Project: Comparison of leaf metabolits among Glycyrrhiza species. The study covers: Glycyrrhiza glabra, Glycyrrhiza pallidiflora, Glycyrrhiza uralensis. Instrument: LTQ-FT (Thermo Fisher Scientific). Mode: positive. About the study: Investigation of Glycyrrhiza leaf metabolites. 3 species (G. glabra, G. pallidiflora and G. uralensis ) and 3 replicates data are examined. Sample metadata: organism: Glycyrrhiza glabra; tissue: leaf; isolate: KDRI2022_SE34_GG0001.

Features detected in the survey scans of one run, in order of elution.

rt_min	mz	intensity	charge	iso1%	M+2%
36.83	1125.409	6.9e4	1	76	31
36.83	269.081	5.2e4	-	-	-
36.83	421.142	4.5e4	2	43	-
36.83	259.064	4.2e4	-	-	-
36.83	258.569	4.2e4	-	-	-
36.83	1055.245	3.6e4	-	-	-
36.83	258.565	3.6e4	-	-	-
36.83	902.461	3.0e4	-	-	-
36.83	539.097	2.8e4	1	31	-
36.90	417.106	5.6e4	-	-	-
36.90	639.165	5.2e4	1	27	-
36.90	661.175	4.8e4	-	-	-
36.90	421.137	2.6e4	-	-	-
36.93	308.001	4.9e4	-	-	-
36.93	1141.398	4.2e4	-	-	-
36.93	1055.399	4.2e4	1	48	-
36.93	538.192	3.0e4	-	-	-
36.93	1072.425	2.7e4	-	-	-
36.95	834.283	8.5e4	1	41	-
36.95	817.257	7.2e4	1	41	-
36.95	1158.425	4.6e4	-	-	-
36.95	281.174	2.7e4	-	-	-
36.97	702.294	1.2e5	1	25	-
36.97	959.461	1.0e5	1	51	-
36.97	716.286	5.7e4	-	-	-
36.97	614.311	4.5e4	-	-	-
36.97	351.144	4.1e4	-	-	-
36.97	351.153	4.0e4	-	-	-
36.97	479.745	3.1e4	2	45	-
36.97	439.175	3.0e4	-	-	-
37.00	959.501	1.0e5	1	50	-
37.00	483.205	1.0e5	1	17	-
37.00	461.224	9.9e4	1	24	-
37.00	483.214	9.1e4	1	18	-
37.00	461.233	8.8e4	1	36	-
37.00	443.228	8.7e4	-	-	-
37.00	478.249	6.5e4	-	-	-
37.00	478.259	5.0e4	-	-	-
37.00	981.505	3.9e4	1	56	-
37.00	1069.514	3.9e4	-	-	-
37.00	377.042	3.6e4	-	-	-
37.03	760.312	5.6e4	1	41	-
37.03	630.306	3.4e4	-	-	-
37.06	472.182	9.0e4	1	34	-
37.06	477.137	4.8e4	-	-	-
37.06	1231.612	3.7e4	-	-	-
37.10	841.423	1.1e5	1	41	-
37.10	477.212	7.5e4	1	18	-
37.14	943.432	4.6e4	1	45	-
37.14	943.470	3.9e4	-	-	-
37.14	965.473	3.2e4	-	-	-
37.14	494.239	3.1e4	-	-	-
37.14	1163.379	2.7e4	1	55	-
37.17	810.416	1.2e5	2	79	-
37.17	731.347	8.5e4	1	33	11
37.17	726.392	7.3e4	1	32	-
37.17	1158.424	4.4e4	1	69	-
37.21	505.134	1.4e5	-	-	-
37.21	235.181	1.4e5	-	-	-
37.21	957.447	9.4e4	1	57	-
37.21	957.484	8.2e4	1	54	-
37.21	979.489	5.5e4	-	-	-
37.21	891.385	5.0e4	1	46	-
37.21	691.354	4.8e4	-	-	-
37.21	1119.561	2.9e4	-	-	-
37.21	817.257	2.6e4	-	-	-
37.25	1072.425	9.5e4	1	50	-
37.25	380.032	7.5e4	-	-	-
37.25	753.262	6.5e4	1	39	-
37.25	309.998	5.4e4	-	-	-
37.25	1077.381	4.3e4	-	-	-
37.25	893.345	4.1e4	-	-	-
37.25	1078.539	3.2e4	1	56	-
37.25	891.330	2.5e4	-	-	-
37.29	549.161	8.8e4	1	44	-
37.29	503.190	6.8e4	1	45	-
37.29	827.398	5.6e4	-	-	-
37.29	827.428	5.4e4	1	58	22
37.29	419.140	3.7e4	-	-	-
37.29	849.426	3.7e4	-	-	-
37.29	704.249	3.5e4	-	-	-
37.29	271.188	2.7e4	-	-	-
37.32	419.122	1.3e5	1	26	-
37.32	419.129	1.1e5	-	-	-
37.32	483.220	7.2e4	-	-	-
37.32	837.245	5.7e4	-	-	-
37.32	259.097	5.3e4	-	-	-
37.32	547.145	5.0e4	-	-	-
37.32	837.215	4.3e4	-	-	-
37.32	257.081	3.7e4	-	-	-
37.32	421.149	3.0e4	-	-	-
37.36	973.502	8.6e4	1	68	-
37.36	810.400	3.3e4	-	-	-
37.36	975.480	2.8e4	-	-	-
37.36	970.524	2.7e4	-	-	-
37.38	487.197	6.3e4	-	-	-
37.38	549.124	5.9e4	-	-	-
37.38	923.501	2.7e4	-	-	-
37.38	810.373	2.6e4	-	-	-
37.42	235.181	1.2e5	1	20	-
